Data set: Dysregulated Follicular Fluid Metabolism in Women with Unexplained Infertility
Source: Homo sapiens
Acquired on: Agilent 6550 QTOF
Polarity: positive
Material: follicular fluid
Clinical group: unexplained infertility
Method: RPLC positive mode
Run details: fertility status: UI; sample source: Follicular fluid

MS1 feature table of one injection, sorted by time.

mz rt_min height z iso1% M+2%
126.0548 5.05 1.2e3 - - -
294.1706 5.05 1.2e3 - - -
169.1314 5.12 1.3e4 - - -
287.1446 5.12 8.1e3 - - -
251.1831 5.12 7.5e3 - - -
141.1376 5.12 7.1e3 - - -
186.1117 5.12 6.3e3 - - -
107.0847 5.12 6.2e3 - - -
277.1406 5.12 6.2e3 - - -
155.1056 5.12 6.1e3 - - -
360.2184 5.12 6.0e3 - - -
257.1345 5.12 5.8e3 - - -
132.9720 5.12 5.0e3 - - -
326.2145 5.12 3.6e3 - - -
131.0682 5.12 3.4e3 - - -
249.1471 5.12 3.0e3 - - -
292.1614 5.12 3.0e3 - - -
233.1160 5.12 2.8e3 - - -
288.2139 5.12 2.5e3 - - -
225.1098 5.12 2.3e3 - - -
406.2718 5.12 2.1e3 - - -
171.0999 5.12 1.9e3 - - -
237.1108 5.12 1.8e3 - - -
136.0598 5.12 1.8e3 - - -
214.1434 5.12 1.7e3 - - -
169.1574 5.12 1.7e3 - - -
376.2657 5.12 1.6e3 - - -
285.1286 5.12 1.5e3 - - -
299.1423 5.12 1.3e3 - - -
158.1528 5.18 1.5e4 - - -
303.1932 5.18 1.4e4 - - -
226.1789 5.18 1.3e4 - - -
402.2315 5.18 1.2e4 - - -
137.0955 5.18 8.0e3 - - -
330.1896 5.18 7.9e3 - - -
317.1196 5.18 7.8e3 - - -
314.2178 5.18 5.4e3 - - -
244.1892 5.18 3.6e3 - - -
168.1025 5.18 3.5e3 - - -
374.2160 5.18 3.2e3 - - -
198.1839 5.18 3.2e3 - - -
226.1442 5.18 3.1e3 - - -
304.2448 5.18 2.4e3 - - -
208.1685 5.18 2.3e3 - - -
325.1982 5.18 2.2e3 - - -
358.2205 5.18 2.0e3 - - -
266.1726 5.18 2.0e3 - - -
265.1773 5.18 1.8e3 - - -
335.1816 5.18 1.8e3 - - -
150.1109 5.18 1.8e3 - - -
263.1255 5.18 1.8e3 - - -
386.2490 5.18 1.7e3 - - -
349.2354 5.18 1.6e3 - - -
346.2548 5.18 1.5e3 - - -
281.1938 5.24 1.3e4 - - -
330.2252 5.24 1.0e4 1 37 -
342.0274 5.24 1.0e4 1 19 67
139.0743 5.24 6.4e3 - - -
365.1956 5.24 5.5e3 - - -
191.1050 5.24 5.0e3 - - -
212.1270 5.24 3.9e3 - - -
207.1364 5.24 3.9e3 - - -
156.1377 5.24 3.6e3 - - -
302.2296 5.24 3.3e3 - - -
137.0593 5.24 3.2e3 - - -
260.0459 5.24 2.6e3 - - -
184.1343 5.24 2.5e3 - - -
261.0535 5.24 2.4e3 - - -
291.1565 5.24 1.9e3 - - -
171.1383 5.24 1.9e3 - - -
210.1491 5.24 1.8e3 - - -
154.1249 5.24 1.7e3 - - -
333.1506 5.31 1.3e4 - - -
203.0513 5.31 1.3e4 - - -
183.0798 5.31 1.1e4 - - -
183.1369 5.31 1.1e4 - - -
108.0806 5.31 1.0e4 - - -
151.1106 5.31 9.2e3 - - -
109.0648 5.31 8.2e3 - - -
205.1207 5.31 7.4e3 1 16 -
127.0747 5.31 6.7e3 - - -
149.0588 5.31 6.1e3 - - -
389.2705 5.31 2.8e3 - - -
536.2103 5.31 2.7e3 - - -
231.1092 5.31 2.2e3 - - -
184.1683 5.31 2.1e3 - - -
157.1218 5.31 1.9e3 - - -
372.2567 5.36 1.3e4 - - -
533.3034 5.36 8.4e3 - - -
331.1348 5.36 7.2e3 - - -
169.1222 5.36 4.7e3 - - -
251.1618 5.36 4.6e3 - - -
172.1327 5.36 4.2e3 - - -
719.2725 5.36 3.7e3 1 46 -
168.1376 5.36 3.5e3 - - -
430.2078 5.36 2.6e3 - - -
216.1942 5.36 2.4e3 - - -
285.2018 5.36 2.0e3 - - -
456.2353 5.36 1.5e3 - - -
103.0537 5.43 1.5e4 - - -
281.1006 5.43 1.4e4 1 15 -
413.1744 5.43 1.2e4 1 25 -
331.1708 5.43 1.0e4 - - -
128.1063 5.43 8.1e3 - - -
476.2497 5.43 6.3e3 - - -
457.2361 5.43 6.2e3 - - -
177.1258 5.43 5.6e3 - - -
466.2195 5.43 5.6e3 - - -
296.2120 5.43 5.5e3 - - -
219.1362 5.43 4.4e3 - - -
431.1959 5.43 3.8e3 - - -
315.1765 5.43 3.3e3 - - -
505.3086 5.43 3.3e3 - - -
129.0540 5.43 3.1e3 - - -
412.1775 5.43 3.1e3 - - -
327.0060 5.43 3.0e3 - - -
203.1054 5.43 3.0e3 - - -
336.1552 5.43 2.7e3 - - -
265.1061 5.43 2.6e3 - - -
185.1520 5.43 2.3e3 - - -
448.2257 5.43 1.9e3 - - -
254.1730 5.43 1.6e3 - - -
369.1680 5.48 1.4e4 1 27 -
274.1994 5.48 1.1e4 - - -
135.0798 5.48 1.1e4 - - -
201.1256 5.48 9.5e3 1 21 -
278.2096 5.48 9.0e3 - - -
228.1944 5.48 8.2e3 - - -
249.1120 5.48 7.5e3 - - -
474.2311 5.48 7.4e3 - - -
143.0846 5.48 6.2e3 - - -
275.1291 5.48 5.6e3 - - -
137.1318 5.48 5.0e3 - - -
227.1268 5.48 4.5e3 - - -
192.1003 5.48 4.3e3 - - -
230.0719 5.48 4.1e3 - - -
186.1840 5.48 3.5e3 - - -
263.0897 5.48 3.4e3 - - -
329.0030 5.48 3.0e3 - - -
185.0941 5.48 2.8e3 - - -
104.0602 5.48 2.3e3 - - -
145.0488 5.48 2.2e3 - - -
165.0092 5.55 9.9e3 - - -
153.1265 5.55 9.3e3 - - -
358.2439 5.55 8.2e3 - - -
153.0683 5.55 7.1e3 - - -
460.2526 5.55 7.0e3 - - -
309.1298 5.55 2.8e3 - - -
119.1054 5.55 2.3e3 - - -
361.1817 5.61 1.5e4 - - -
309.2248 5.61 1.3e4 - - -
507.2488 5.61 7.6e3 1 28 -
163.0366 5.61 6.6e3 - - -
231.1361 5.61 6.5e3 - - -
193.1209 5.61 6.4e3 - - -
127.0376 5.61 6.2e3 - - -
572.3906 5.61 4.8e3 - - -
424.3038 5.61 4.1e3 - - -
147.0787 5.61 4.1e3 - - -
271.1686 5.61 3.2e3 - - -
232.0724 5.61 2.6e3 - - -
250.0851 5.61 2.5e3 - - -
414.1379 5.61 2.1e3 - - -
142.0770 5.61 2.0e3 - - -
222.1500 5.61 1.7e3 - - -
370.2425 5.61 1.6e3 - - -
416.2840 5.65 1.5e4 - - -
158.0723 5.65 1.2e4 - - -
501.3500 5.65 1.0e4 1 28 -
173.0949 5.65 9.9e3 - - -
499.3346 5.65 9.1e3 - - -
191.0840 5.65 8.4e3 - - -
175.1112 5.65 8.3e3 - - -
216.1371 5.65 8.0e3 - - -
159.0811 5.65 6.5e3 - - -
157.0640 5.65 6.4e3 - - -
144.0566 5.65 6.2e3 - - -
239.1592 5.65 5.7e3 - - -
472.2691 5.65 5.7e3 - - -
333.1658 5.65 4.6e3 - - -
145.0645 5.65 4.5e3 - - -
116.0657 5.65 4.5e3 - - -
428.2505 5.65 4.3e3 - - -
189.1259 5.65 3.4e3 - - -
192.1379 5.65 3.2e3 - - -
131.0486 5.65 3.1e3 - - -
217.1206 5.65 3.1e3 - - -
304.2018 5.65 2.7e3 - - -
436.2131 5.65 2.7e3 - - -
187.1102 5.65 2.7e3 - - -
803.2791 5.65 2.7e3 - - -
102.0461 5.65 2.6e3 - - -
531.0496 5.65 2.0e3 - - -
199.1675 5.65 1.9e3 - - -
356.2394 5.71 1.1e4 - - -
372.2554 5.71 1.0e4 - - -
360.2354 5.71 9.3e3 - - -
144.0798 5.71 8.4e3 - - -
339.2341 5.71 7.9e3 - - -
197.0948 5.71 7.0e3 - - -
290.2238 5.71 6.2e3 - - -
142.1215 5.71 6.2e3 - - -
237.1115 5.71 4.7e3 - - -
255.1225 5.71 3.6e3 - - -
276.1576 5.71 3.0e3 - - -
324.1413 5.71 2.5e3 - - -
317.1675 5.71 2.5e3 - - -
263.1615 5.71 2.2e3 - - -
164.9196 5.71 2.1e3 - - -
337.1969 5.71 2.1e3 - - -
183.1734 5.71 2.0e3 - - -
330.1905 5.71 1.9e3 - - -
299.1821 5.71 1.8e3 - - -
299.1398 5.71 1.4e3 - - -
180.1384 5.77 1.5e4 - - -
162.1266 5.77 1.3e4 - - -
295.1891 5.77 1.3e4 1 19 -
413.1345 5.77 1.1e4 - - -
180.1014 5.77 9.7e3 - - -
483.3033 5.77 9.4e3 - - -
283.1503 5.77 8.4e3 - - -
338.2305 5.77 7.0e3 - - -
391.1933 5.77 6.7e3 - - -
376.0995 5.77 6.6e3 - - -
375.1975 5.77 6.5e3 - - -
331.0408 5.77 5.1e3 - - -
284.9993 5.77 4.2e3 - - -
471.0922 5.77 3.5e3 - - -
489.3139 5.77 3.2e3 - - -
353.0231 5.77 2.9e3 - - -
490.2415 5.77 2.9e3 - - -
523.2001 5.77 2.9e3 - - -
201.1007 5.77 2.8e3 - - -
244.2247 5.77 2.5e3 - - -
529.0507 5.77 2.4e3 - - -
661.4643 5.83 1.5e4 1 47 -
561.4697 5.83 1.1e4 1 33 -
407.2240 5.83 9.9e3 - - -
386.2710 5.83 5.6e3 - - -
150.0907 5.83 4.8e3 - - -
128.1425 5.83 3.7e3 - - -
149.1071 5.83 3.6e3 - - -
274.1418 5.83 3.1e3 - - -
402.2731 5.89 6.2e3 - - -
373.2184 5.89 2.2e3 - - -
170.0959 5.89 1.9e3 - - -
421.2398 5.96 1.5e4 - - -
414.2128 5.96 1.3e4 - - -
275.1734 5.96 1.1e4 1 19 19
533.4020 5.96 9.7e3 - - -
302.1869 5.96 8.7e3 - - -
521.2538 5.96 7.4e3 - - -
383.2611 5.96 6.6e3 - - -
405.2429 5.96 6.4e3 - - -
796.5646 5.96 5.8e3 1 47 -
516.2985 5.96 4.3e3 - - -
224.1644 5.96 4.1e3 - - -
375.2459 5.96 4.0e3 - - -
825.4296 5.96 3.3e3 - - -
238.1791 5.96 3.2e3 - - -
207.6055 5.96 3.0e3 - - -
505.4077 5.96 3.0e3 - - -
208.1420 5.96 2.7e3 - - -
348.2626 5.96 2.2e3 - - -
419.2988 5.96 1.9e3 - - -
441.1473 5.96 1.8e3 - - -
477.3760 5.96 1.7e3 - - -
805.2952 5.96 1.4e3 - - -
140.1059 6.02 1.3e4 - - -
389.2483 6.02 1.2e4 - - -
449.3453 6.02 7.3e3 1 33 -
136.1115 6.02 6.8e3 - - -
455.2975 6.02 4.6e3 - - -
461.3448 6.02 4.5e3 - - -
293.1071 6.02 4.3e3 - - -
433.3129 6.02 3.7e3 - - -
460.2111 6.02 2.4e3 - - -
513.2359 6.02 2.3e3 - - -
179.0672 6.02 2.2e3 - - -
491.3177 6.02 2.0e3 - - -
491.2538 6.08 1.5e4 1 33 -
389.2117 6.08 1.5e4 - - -
539.2637 6.08 1.2e4 - - -
413.2712 6.08 1.1e4 1 41 -
235.1315 6.08 9.9e3 - - -
435.2522 6.08 9.5e3 - - -
430.2959 6.08 6.3e3 - - -
654.3404 6.08 5.1e3 - - -
493.3345 6.08 2.3e3 - - -
194.1560 6.08 2.2e3 - - -
517.4073 6.13 1.1e4 - - -
273.1829 6.13 9.7e3 1 24 -
446.2948 6.13 4.5e3 - - -
529.3806 6.13 4.5e3 - - -
451.2483 6.13 4.3e3 - - -
186.2202 6.13 4.1e3 - - -
469.3195 6.13 3.5e3 - - -
158.0953 6.13 2.9e3 - - -
285.1833 6.13 2.8e3 - - -
620.2966 6.13 2.3e3 - - -
426.1573 6.13 2.0e3 - - -
531.0626 6.13 1.8e3 - - -
209.1165 6.19 8.5e3 - - -
444.2926 6.19 8.4e3 - - -
449.2341 6.19 8.2e3 1 25 -
283.1157 6.19 7.9e3 - - -
635.3619 6.19 7.8e3 - - -
427.2851 6.19 6.8e3 - - -
193.1574 6.19 5.4e3 - - -
511.2853 6.19 5.3e3 - - -
181.1576 6.19 3.2e3 - - -
296.2143 6.19 3.0e3 - - -
427.2482 6.19 2.8e3 - - -
300.1980 6.24 1.4e4 2 30 -
443.2851 6.24 1.3e4 - - -
295.2029 6.24 1.3e4 - - -
565.2796 6.24 1.0e4 - - -
271.0767 6.24 1.0e4 - - -
560.3239 6.24 8.4e3 - - -
384.2711 6.24 8.3e3 - - -
543.2975 6.24 8.0e3 - - -
356.2406 6.24 7.8e3 - - -
699.4014 6.24 6.7e3 - - -
493.2680 6.24 6.0e3 - - -
150.1271 6.24 5.7e3 - - -
465.2632 6.24 5.7e3 - - -
107.0485 6.24 5.2e3 - - -
348.2226 6.24 5.0e3 - - -
474.2446 6.24 4.9e3 - - -
255.1699 6.24 4.1e3 - - -
283.1849 6.24 3.6e3 - - -
353.1760 6.24 3.0e3 - - -
254.1966 6.24 2.8e3 - - -
186.1841 6.24 2.3e3 - - -
146.0599 6.24 1.8e3 - - -
330.2213 6.29 1.3e4 - - -
325.2253 6.29 1.1e4 - - -
269.1885 6.29 9.3e3 1 28 -
209.1519 6.29 8.2e3 1 18 -
661.4439 6.29 7.9e3 1 47 -
390.2725 6.29 7.5e3 - - -
360.2718 6.29 7.5e3 1 24 66
237.1820 6.29 4.1e3 - - -
205.1572 6.29 3.7e3 - - -
350.2021 6.29 3.5e3 - - -
217.1572 6.29 3.3e3 - - -
251.1762 6.29 3.3e3 - - -
163.1471 6.29 3.2e3 - - -
355.2214 6.29 3.0e3 - - -
456.2814 6.29 3.0e3 - - -
585.2678 6.29 2.6e3 - - -
182.1535 6.29 2.4e3 - - -
197.1298 6.29 2.4e3 - - -
371.1899 6.29 2.3e3 - - -
307.1874 6.29 2.3e3 - - -
229.1782 6.29 2.3e3 - - -
183.1148 6.29 1.8e3 - - -
148.1125 6.29 1.8e3 - - -
356.1841 6.29 1.8e3 - - -
184.1683 6.35 1.5e4 - - -
350.1709 6.35 7.4e3 - - -
474.3222 6.35 6.4e3 - - -
622.3108 6.35 5.5e3 - - -
223.1673 6.35 4.9e3 - - -
479.2805 6.35 4.9e3 - - -
211.1676 6.35 4.8e3 - - -
159.0879 6.35 3.7e3 - - -
203.1416 6.35 3.0e3 - - -
352.1687 6.35 3.0e3 - - -
490.3193 6.35 2.9e3 - - -
267.1922 6.35 2.7e3 - - -
495.2691 6.35 2.7e3 - - -
349.1956 6.35 2.3e3 - - -
301.1780 6.35 2.1e3 - - -
225.1606 6.35 2.1e3 - - -
473.2194 6.35 1.9e3 - - -
112.9987 6.35 1.9e3 - - -
525.2148 6.35 1.7e3 - - -
291.1939 6.41 1.4e4 - - -
415.1501 6.41 8.3e3 - - -
434.7774 6.41 7.8e3 2 67 -
414.2270 6.41 7.5e3 - - -
277.1791 6.41 6.5e3 - - -
191.1415 6.41 6.0e3 - - -
230.2463 6.41 5.8e3 - - -
601.3674 6.41 3.0e3 - - -
195.1729 6.41 3.0e3 - - -
318.2790 6.41 2.4e3 - - -
259.1670 6.41 2.4e3 - - -
281.1709 6.41 2.3e3 - - -
271.1676 6.41 2.0e3 - - -
135.0797 6.46 1.1e4 - - -
604.3499 6.46 1.1e4 - - -
117.0692 6.46 9.1e3 - - -
308.1925 6.46 8.7e3 - - -
441.2053 6.46 7.5e3 1 46 -
309.2011 6.46 6.7e3 - - -
425.3078 6.46 6.3e3 - - -
149.0954 6.46 5.4e3 - - -
397.1986 6.46 4.8e3 - - -
